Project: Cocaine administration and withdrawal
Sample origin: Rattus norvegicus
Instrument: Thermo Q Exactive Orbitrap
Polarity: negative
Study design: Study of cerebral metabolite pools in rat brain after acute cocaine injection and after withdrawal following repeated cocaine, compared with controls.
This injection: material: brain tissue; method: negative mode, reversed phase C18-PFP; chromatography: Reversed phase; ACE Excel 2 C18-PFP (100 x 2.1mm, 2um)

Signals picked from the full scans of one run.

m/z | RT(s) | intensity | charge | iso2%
573.3 | 301 | 5.5e3 | - | -
979.3 | 301 | 5.4e3 | - | -
257.2 | 301 | 3.2e4 | 1 | -
943.4 | 301 | 3.2e4 | 1 | -
539.1 | 301 | 3.1e4 | - | -
292.1 | 301 | 3.0e4 | - | -
921.1 | 301 | 2.6e4 | 1 | -
429.3 | 301 | 2.2e4 | - | -
859.6 | 301 | 2.1e4 | 1 | 17
903.3 | 301 | 1.8e4 | 1 | -
512.6 | 301 | 1.6e4 | - | -
556.8 | 301 | 1.5e4 | 1 | -
965.1 | 301 | 1.1e4 | - | -
430.4 | 301 | 1.1e4 | - | -
473.2 | 301 | 1.1e4 | - | -
552.6 | 301 | 1.0e4 | - | -
236.2 | 301 | 6.9e3 | - | -
506.2 | 301 | 6.7e3 | - | -
855.1 | 301 | 5.9e3 | - | -
570.6 | 301 | 5.6e3 | - | -
872.4 | 301 | 5.3e3 | - | -
447.3 | 302 | 3.4e4 | 1 | -
215.2 | 302 | 2.1e4 | - | -
313.3 | 302 | 1.7e4 | - | -
553.5 | 302 | 7.2e3 | 1 | -
531.0 | 302 | 7.2e3 | - | -
702.9 | 302 | 6.6e3 | - | -
808.6 | 302 | 6.5e3 | - | -
558.4 | 302 | 5.9e3 | - | -
211.2 | 302 | 3.4e4 | 1 | -
449.2 | 302 | 2.2e4 | 1 | -
341.3 | 302 | 2.0e4 | - | -
300.2 | 302 | 1.8e4 | - | -
901.5 | 302 | 1.1e4 | - | -
217.3 | 302 | 9.4e3 | - | -
652.5 | 302 | 7.5e3 | - | -
372.4 | 302 | 5.2e3 | - | -
235.2 | 302 | 3.0e4 | - | -
299.1 | 302 | 2.6e4 | - | -
285.1 | 302 | 2.3e4 | - | -
